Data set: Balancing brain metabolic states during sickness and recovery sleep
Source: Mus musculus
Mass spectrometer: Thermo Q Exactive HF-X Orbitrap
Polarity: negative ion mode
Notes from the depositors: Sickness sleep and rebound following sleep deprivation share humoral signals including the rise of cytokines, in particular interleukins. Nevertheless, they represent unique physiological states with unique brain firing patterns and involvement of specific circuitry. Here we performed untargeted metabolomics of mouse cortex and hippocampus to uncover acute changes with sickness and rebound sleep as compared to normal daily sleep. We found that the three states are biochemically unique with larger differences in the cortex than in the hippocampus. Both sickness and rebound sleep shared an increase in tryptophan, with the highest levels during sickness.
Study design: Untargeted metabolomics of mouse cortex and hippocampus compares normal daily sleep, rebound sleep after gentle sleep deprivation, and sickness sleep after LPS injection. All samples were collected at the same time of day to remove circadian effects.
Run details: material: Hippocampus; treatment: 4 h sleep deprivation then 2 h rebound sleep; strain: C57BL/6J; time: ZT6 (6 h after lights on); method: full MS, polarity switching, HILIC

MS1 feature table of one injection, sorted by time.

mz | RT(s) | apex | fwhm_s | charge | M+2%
172.098 | 107 | 9.4e5 | 6 | - | -
151.040 | 107 | 9.3e5 | 98 | - | -
468.249 | 107 | 7.4e5 | 6 | - | -
238.128 | 107 | 5.8e5 | 17 | - | -
236.106 | 107 | 5.6e5 | 4 | - | -
225.186 | 107 | 4.5e5 | 6 | - | -
165.056 | 107 | 3.6e5 | 7 | - | -
139.040 | 107 | 3.2e5 | 11 | - | -
85.029 | 109 | 4.1e6 | 4 | - | -
73.029 | 109 | 2.7e6 | 48 | - | -
469.101 | 109 | 2.3e6 | 3 | - | -
103.040 | 109 | 1.4e6 | 4 | - | -
186.114 | 109 | 1.2e6 | 4 | - | -
78.959 | 109 | 1.1e6 | 17 | - | -
917.481 | 109 | 8.5e5 | 3 | - | -
156.067 | 109 | 8.1e5 | 7 | - | -
201.113 | 109 | 7.5e5 | 7 | - | -
130.051 | 109 | 7.0e5 | 9 | - | -
306.076 | 109 | 6.7e5 | 10 | - | -
143.035 | 109 | 6.2e5 | 4 | - | -
158.082 | 109 | 6.0e5 | 3 | - | -
170.082 | 109 | 5.6e5 | 4 | - | -
297.134 | 109 | 4.7e5 | 4 | - | -
226.109 | 109 | 4.3e5 | 7 | - | -
159.103 | 109 | 4.2e5 | 8 | - | -
185.082 | 109 | 4.1e5 | 16 | - | -
88.040 | 109 | 3.7e5 | 6 | - | -
157.051 | 109 | 3.6e5 | 12 | - | -
122.072 | 109 | 3.0e5 | 4 | - | -
99.009 | 109 | 3.0e5 | 12 | - | -
163.063 | 110 | 3.5e6 | 4 | - | -
121.052 | 110 | 3.5e6 | 4 | - | -
145.052 | 110 | 2.8e6 | 6 | - | -
109.041 | 110 | 2.5e6 | 4 | - | -
131.036 | 110 | 2.4e6 | 7 | - | -
148.052 | 110 | 2.3e6 | 4 | - | -
133.052 | 110 | 1.9e6 | 4 | - | -
134.036 | 110 | 1.9e6 | 6 | - | -
123.056 | 110 | 1.7e6 | 4 | - | -
136.052 | 110 | 1.7e6 | 4 | - | -
122.036 | 110 | 1.7e6 | 6 | - | -
175.062 | 110 | 1.5e6 | 9 | - | -
108.020 | 110 | 1.3e6 | 7 | - | -
177.078 | 110 | 1.3e6 | 6 | - | -
118.041 | 110 | 1.2e6 | 6 | - | -
147.068 | 110 | 1.1e6 | 4 | - | -
150.067 | 110 | 1.1e6 | 7 | - | -
92.025 | 110 | 1.1e6 | 4 | - | -
149.047 | 110 | 1.0e6 | 7 | - | -
120.057 | 110 | 1.0e6 | 6 | - | -
130.041 | 110 | 1.0e6 | 6 | - | -
82.041 | 110 | 9.9e5 | 6 | - | -
162.067 | 110 | 8.6e5 | 4 | - | -
186.078 | 110 | 8.5e5 | 6 | - | -
244.119 | 110 | 8.4e5 | 11 | - | -
91.030 | 110 | 8.3e5 | 12 | - | -
189.077 | 110 | 8.2e5 | 12 | - | -
124.052 | 110 | 7.6e5 | 4 | - | -
161.046 | 110 | 7.3e5 | 6 | - | -
187.062 | 110 | 6.9e5 | 4 | - | -
137.036 | 110 | 6.8e5 | 4 | - | -
179.057 | 110 | 6.3e5 | 4 | - | -
125.036 | 110 | 6.0e5 | 6 | - | -
135.068 | 110 | 5.8e5 | 7 | - | -
144.057 | 110 | 5.1e5 | 7 | - | -
173.046 | 110 | 4.8e5 | 4 | - | -
95.025 | 110 | 4.7e5 | 6 | - | -
146.072 | 110 | 4.4e5 | 7 | - | -
201.078 | 110 | 4.3e5 | 4 | - | -
184.062 | 110 | 4.3e5 | 9 | - | -
152.046 | 110 | 4.3e5 | 9 | - | -
138.067 | 110 | 4.2e5 | 19 | - | -
202.039 | 110 | 4.1e5 | 3 | - | -
183.067 | 110 | 3.2e5 | 8 | - | -
123.022 | 111 | 3.7e6 | 6 | - | -
187.097 | 111 | 7.9e5 | 6 | - | -
87.009 | 111 | 7.8e5 | 9 | - | -
237.091 | 111 | 6.9e5 | 5 | - | -
146.046 | 111 | 3.0e5 | 8 | - | -
169.098 | 112 | 3.6e6 | 7 | 1 | -
188.093 | 112 | 2.0e6 | 7 | 1 | -
102.056 | 112 | 1.0e6 | 10 | - | -
150.004 | 112 | 4.2e5 | 7 | - | -
159.066 | 112 | 3.4e5 | 16 | - | -
119.035 | 112 | 2.9e5 | 13 | - | -
128.035 | 113 | 4.1e6 | 27 | - | -
123.022 | 113 | 3.8e6 | 6 | - | -
96.970 | 113 | 1.9e6 | 30 | - | -
170.997 | 113 | 1.6e6 | 11 | - | -
242.103 | 113 | 6.4e5 | 11 | 1 | -
139.016 | 113 | 4.7e5 | 7 | - | -
147.030 | 113 | 4.6e5 | 11 | - | -
140.072 | 113 | 3.7e5 | 13 | - | -
93.034 | 114 | 3.7e6 | 29 | - | -
171.066 | 114 | 7.3e5 | 12 | - | -
234.923 | 114 | 6.7e5 | 8 | - | -
86.975 | 114 | 5.0e5 | 10 | - | -
215.092 | 114 | 3.1e5 | 12 | - | -
200.999 | 114 | 3.1e5 | 7 | - | -
115.076 | 118 | 4.5e6 | 6 | - | -
